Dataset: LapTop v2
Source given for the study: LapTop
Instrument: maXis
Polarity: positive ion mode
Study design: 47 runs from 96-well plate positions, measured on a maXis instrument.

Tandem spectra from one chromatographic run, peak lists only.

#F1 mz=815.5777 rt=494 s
226.9552: 50,
561.3372: 41,
574.4117: 56,
679.4656: 38,
682.4703: 38,
745.2679: 39,
780.2457: 48,
802.7711: 37,
813.0935: 42,
813.5602: 100

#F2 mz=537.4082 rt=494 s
129.9868: 13,
149.1384: 15,
218.2049: 14,
273.1419: 14,
401.3856: 17,
471.3363: 17,
472.3397: 18,
497.3801: 15,
535.4014: 100,
537.4042: 85

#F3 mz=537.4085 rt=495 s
129.9863: 40,
197.9753: 14,
265.9626: 28,
279.1529: 21,
281.1000: 14,
299.1104: 16,
409.1801: 16,
510.4461: 14,
533.0934: 16,
535.3945: 100

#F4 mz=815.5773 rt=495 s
226.9507: 50,
769.4847: 48,
770.1732: 49,
780.2624: 64,
786.5018: 46,
792.8457: 38,
813.0145: 39,
813.5412: 67,
813.5987: 100,
814.0654: 58

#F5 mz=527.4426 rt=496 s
111.0559: 30,
173.1410: 34,
179.8191: 33,
189.0930: 32,
270.9640: 25,
275.1603: 37,
364.3682: 26,
400.2271: 30,
524.8289: 25,
525.4128: 100

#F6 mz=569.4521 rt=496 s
113.0599: 7,
120.0793: 7,
158.9635: 9,
313.1979: 11,
315.1551: 25,
316.1583: 20,
317.1716: 100,
318.1765: 11,
567.4163: 18,
567.4809: 10

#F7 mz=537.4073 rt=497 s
229.0495: 20,
285.1453: 17,
338.1858: 18,
425.8798: 18,
441.2066: 29,
460.7254: 19,
473.5288: 18,
497.2764: 30,
499.2728: 19,
535.3953: 100

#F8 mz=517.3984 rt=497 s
55.0464: 7,
61.0411: 8,
171.7855: 9,
171.9576: 9,
233.1148: 100,
234.1193: 17,
251.0549: 7,
279.1163: 7,
316.2672: 7,
379.3226: 7

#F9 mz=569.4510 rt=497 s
158.9641: 24,
226.9542: 23,
313.1994: 48,
315.1559: 60,
317.1749: 100,
318.1727: 20,
333.2233: 21,
566.3802: 21,
566.4381: 29,
567.4229: 47

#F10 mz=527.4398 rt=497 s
142.9337: 60,
159.1135: 100,
197.1091: 59,
255.2186: 57,
259.0899: 61,
301.1805: 62,
367.3349: 61,
385.3417: 60,
463.3783: 72,
525.4106: 89

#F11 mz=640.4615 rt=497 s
209.0784: 76,
317.1788: 33,
385.2053: 39,
537.3963: 44,
575.3712: 41,
614.7348: 35,
636.9367: 32,
637.4604: 100,
638.4370: 86,
638.4965: 31

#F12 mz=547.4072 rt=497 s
136.0804: 50,
136.9378: 57,
147.0860: 47,
159.1085: 50,
191.1137: 63,
206.1302: 46,
211.1280: 51,
479.3757: 50,
545.3887: 73,
545.4149: 100

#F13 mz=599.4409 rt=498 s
203.1942: 11,
228.1448: 12,
317.1720: 100,
318.1760: 26,
345.2019: 16,
347.2231: 19,
596.4611: 16,
596.8943: 25,
597.4580: 16,
599.4320: 55

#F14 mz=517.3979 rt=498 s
119.0861: 14,
149.0241: 12,
157.0880: 15,
226.9502: 13,
233.1143: 100,
234.1193: 27,
235.1317: 49,
357.2176: 13,
515.3455: 33,
515.4069: 20

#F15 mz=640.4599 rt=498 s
209.0788: 26,
215.1517: 25,
385.2384: 27,
401.2392: 27,
411.3641: 41,
619.0958: 24,
637.4576: 100,
638.4207: 39,
638.4866: 28,
638.9092: 37

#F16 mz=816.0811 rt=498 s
82.1044: 8,
205.1605: 8,
226.9526: 20,
705.5247: 9,
798.7564: 8,
811.5303: 8,
812.5747: 9,
813.5397: 25,
813.5807: 20,
814.5676: 100

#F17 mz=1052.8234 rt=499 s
226.9539: 9,
471.3398: 6,
537.3927: 100,
538.3944: 42,
538.4618: 7,
539.3972: 17,
832.5356: 6,
1049.6818: 15,
1049.7383: 9,
1050.7008: 7

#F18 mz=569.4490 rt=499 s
158.9678: 37,
163.1474: 37,
226.9540: 100,
255.1613: 41,
256.0992: 38,
313.2040: 49,
317.1694: 62,
319.2055: 37,
524.3319: 38,
567.4237: 62

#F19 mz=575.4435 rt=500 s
175.1089: 16,
199.1440: 12,
291.1775: 12,
317.1700: 24,
319.1906: 100,
320.1919: 22,
384.3378: 13,
399.2487: 12,
551.3509: 12,
573.4088: 33

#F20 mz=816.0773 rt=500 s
226.9528: 12,
265.9624: 13,
812.5100: 10,
812.6185: 12,
813.5032: 10,
813.5511: 13,
813.9048: 9,
814.0418: 9,
814.4774: 10,
814.5640: 100

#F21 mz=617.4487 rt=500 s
167.1105: 19,
233.0720: 19,
331.1508: 35,
333.1685: 100,
334.1700: 25,
359.2210: 18,
363.2183: 18,
615.0788: 21,
615.4076: 24,
615.4665: 17

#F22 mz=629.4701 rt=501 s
173.1528: 71,
185.1332: 56,
347.2267: 57,
371.2307: 49,
609.0849: 45,
609.3970: 48,
626.4326: 87,
627.3986: 56,
627.4710: 100,
629.4790: 97

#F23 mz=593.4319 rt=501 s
155.1079: 46,
179.0305: 43,
217.0933: 43,
226.9565: 51,
262.2713: 50,
313.1948: 64,
322.9363: 46,
590.4358: 66,
591.3808: 53,
591.4277: 100

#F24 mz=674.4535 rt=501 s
417.2258: 11,
419.2299: 11,
537.4014: 21,
639.4363: 10,
640.4418: 100,
640.9472: 51,
641.4474: 15,
671.4410: 24,
671.5032: 35,
672.5024: 22

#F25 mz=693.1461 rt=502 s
226.9527: 48,
640.4494: 27,
675.6917: 44,
676.4299: 28,
689.4510: 82,
689.4889: 63,
689.9544: 33,
690.4814: 63,
690.5329: 37,
691.5051: 100

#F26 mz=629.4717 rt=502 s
346.2064: 23,
377.2325: 22,
487.3281: 23,
543.3950: 19,
561.4091: 21,
625.9172: 34,
626.4310: 24,
627.4728: 96,
627.9205: 23,
629.4699: 100

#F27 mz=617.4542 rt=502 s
205.0426: 26,
243.1329: 26,
333.1661: 44,
335.1849: 26,
505.9135: 24,
527.4023: 28,
614.4271: 44,
615.0726: 69,
615.4153: 100,
615.7436: 23

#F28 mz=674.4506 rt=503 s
265.9655: 16,
417.2247: 19,
418.2351: 22,
419.2410: 23,
640.4444: 100,
640.9474: 90,
641.4472: 51,
641.9409: 18,
671.5001: 55,
672.5128: 41

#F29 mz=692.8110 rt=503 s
226.9490: 20,
362.2463: 17,
405.2336: 19,
675.6923: 28,
676.1817: 18,
689.4739: 100,
689.4810: 94,
690.3630: 21,
690.4657: 49,
690.4952: 36

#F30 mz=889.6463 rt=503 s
226.9512: 57,
410.7420: 35,
837.5237: 35,
862.1964: 32,
866.9092: 32,
885.5914: 66,
885.6509: 43,
886.6306: 100,
887.2122: 35,
887.6323: 97

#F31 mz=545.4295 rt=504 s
95.0473: 5,
105.0697: 5,
119.0970: 5,
261.1456: 100,
262.1526: 5,
267.3134: 6,
431.3185: 5,
447.3023: 5,
471.3575: 5,
543.3845: 6

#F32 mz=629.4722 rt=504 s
173.1546: 60,
428.3088: 32,
429.2846: 30,
609.0842: 42,
625.9292: 31,
626.4214: 70,
626.4653: 43,
626.9231: 61,
627.4731: 100,
627.9149: 29

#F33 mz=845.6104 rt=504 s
503.3587: 26,
644.3409: 29,
773.5810: 26,
785.4841: 26,
807.9941: 28,
842.2333: 36,
842.5580: 26,
843.0511: 32,
843.5793: 100,
844.0370: 33

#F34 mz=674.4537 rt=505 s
226.9517: 27,
417.2251: 81,
639.9316: 24,
640.4439: 100,
640.9417: 83,
641.4493: 64,
671.5065: 77,
672.5080: 47,
672.6306: 20,
672.7029: 24

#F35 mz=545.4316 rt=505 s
129.0768: 7,
171.1477: 5,
261.1459: 100,
262.1494: 24,
263.1634: 5,
275.1670: 7,
289.1792: 8,
444.5310: 5,
525.8364: 6,
543.3908: 12

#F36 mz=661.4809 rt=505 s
156.1103: 37,
223.0789: 37,
233.0753: 75,
346.2165: 39,
362.2609: 40,
377.2158: 52,
405.2228: 87,
468.3810: 38,
489.3573: 71,
659.4477: 100

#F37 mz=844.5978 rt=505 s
253.2276: 26,
395.2184: 26,
401.9413: 28,
505.3865: 30,
515.8024: 26,
795.8657: 27,
801.5251: 29,
817.8614: 38,
841.5685: 35,
842.5932: 100

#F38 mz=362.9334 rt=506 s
129.9889: 35,
158.8528: 40,
158.9627: 100,
226.9533: 99,
320.1945: 35,
331.1902: 40,
343.3843: 38,
347.1792: 39,
361.2381: 60,
361.2685: 65

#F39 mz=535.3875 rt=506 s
250.1453: 69,
257.1253: 69,
266.0405: 77,
270.9903: 100,
274.7977: 71,
451.0113: 85,
470.3496: 73,
532.3799: 100,
533.4139: 90,
533.4274: 100

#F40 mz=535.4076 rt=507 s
134.1112: 90,
183.0603: 80,
197.9700: 97,
229.0764: 75,
233.1141: 100,
249.1398: 80,
263.1454: 83,
274.1750: 75,
377.1802: 93,
489.4205: 85

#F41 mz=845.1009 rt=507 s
774.3468: 17,
779.5700: 18,
808.0043: 28,
816.2810: 17,
841.5836: 46,
842.5865: 24,
842.7400: 18,
842.9227: 29,
843.4936: 18,
843.5884: 100

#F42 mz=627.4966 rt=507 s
333.1655: 42,
340.3471: 34,
342.7249: 32,
345.2016: 35,
347.2347: 43,
371.2463: 65,
624.4930: 45,
625.4244: 100,
625.5235: 61,
625.9121: 86

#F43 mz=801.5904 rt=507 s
129.9864: 57,
226.9462: 70,
265.9578: 59,
387.2767: 50,
516.3231: 58,
517.2691: 57,
547.3594: 63,
601.3875: 53,
799.5247: 94,
799.5779: 100

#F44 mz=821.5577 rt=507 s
226.9448: 59,
265.9594: 67,
295.2333: 59,
587.4390: 69,
735.5071: 76,
781.4296: 61,
801.5306: 69,
817.5822: 97,
818.5803: 82,
819.5596: 100

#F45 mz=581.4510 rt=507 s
90.9721: 57,
113.0895: 60,
119.9733: 54,
136.1130: 64,
226.9597: 54,
441.3669: 52,
447.3655: 55,
451.2182: 54,
578.4682: 81,
579.4258: 100

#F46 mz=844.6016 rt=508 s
226.9540: 42,
585.3571: 38,
800.5340: 45,
818.8503: 38,
821.8509: 36,
841.5831: 72,
841.9077: 40,
842.5685: 100,
842.8701: 43,
843.0679: 38

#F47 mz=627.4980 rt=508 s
340.3519: 52,
344.1952: 43,
345.1992: 55,
371.2377: 56,
375.2137: 47,
561.4081: 58,
581.3239: 42,
606.6362: 42,
625.4556: 96,
625.9117: 100

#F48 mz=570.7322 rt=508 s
93.0781: 34,
130.9792: 32,
217.1194: 37,
219.1312: 35,
264.2658: 33,
289.1553: 35,
337.1006: 34,
567.4471: 100,
568.3840: 36,
568.4663: 89

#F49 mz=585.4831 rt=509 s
252.9053: 15,
311.3459: 15,
315.1692: 15,
317.1725: 81,
519.4247: 22,
581.8994: 17,
582.4455: 18,
583.3026: 18,
583.4555: 100,
583.8729: 19

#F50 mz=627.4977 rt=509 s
226.9495: 37,
345.2074: 100,
346.2105: 35,
347.2217: 71,
371.2420: 34,
372.2277: 44,
570.4720: 41,
594.8751: 35,
625.4290: 66,
625.4663: 88

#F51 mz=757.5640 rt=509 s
147.0426: 59,
217.0842: 78,
226.9513: 69,
401.2257: 71,
501.2750: 100,
502.2803: 72,
503.3006: 74,
739.5356: 57,
755.4894: 77,
755.5608: 100

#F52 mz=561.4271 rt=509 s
199.1525: 56,
243.1341: 54,
275.1621: 53,
277.1402: 49,
290.2588: 54,
400.8621: 49,
409.9970: 52,
558.4038: 49,
559.3864: 93,
559.4233: 100

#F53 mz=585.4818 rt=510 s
108.0875: 39,
163.1168: 36,
174.9643: 42,
187.1618: 32,
317.1719: 86,
318.1808: 60,
327.3578: 34,
348.2247: 31,
363.9165: 38,
583.4446: 100

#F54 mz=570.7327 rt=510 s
157.1006: 11,
261.1457: 14,
315.1562: 100,
317.1722: 13,
317.2062: 11,
417.3314: 12,
552.8511: 11,
567.4212: 16,
567.4628: 13,
568.4761: 11

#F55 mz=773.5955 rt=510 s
158.9632: 37,
226.9500: 83,
249.1052: 30,
517.2815: 48,
755.4970: 27,
770.5209: 37,
770.8409: 41,
771.1758: 68,
771.5099: 100,
771.5504: 28

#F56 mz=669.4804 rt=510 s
226.9500: 100,
265.9628: 64,
387.2599: 48,
417.2245: 45,
648.7635: 45,
666.1987: 42,
666.4729: 52,
667.0991: 61,
667.4559: 50,
667.4939: 44

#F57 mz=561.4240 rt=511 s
195.9242: 64,
265.1328: 73,
277.1362: 63,
279.1617: 100,
294.2054: 63,
444.9372: 60,
505.3232: 70,
513.3702: 70,
559.4773: 82,
559.5172: 62

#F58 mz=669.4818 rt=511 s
226.9478: 53,
417.2219: 70,
631.6676: 56,
649.4315: 52,
653.9620: 49,
666.4741: 65,
666.7789: 61,
667.0833: 50,
667.4492: 100,
667.4916: 54

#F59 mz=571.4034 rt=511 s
226.9436: 28,
249.9972: 30,
278.8604: 28,
315.1556: 100,
316.1610: 34,
319.1868: 41,
518.3838: 32,
568.4139: 34,
569.3873: 37,
569.4399: 38

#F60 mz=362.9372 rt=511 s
117.0678: 39,
158.9672: 59,
226.9506: 100,
226.9742: 33,
228.9682: 32,
288.2530: 38,
315.8427: 38,
328.2145: 41,
360.2316: 63,
361.2346: 50
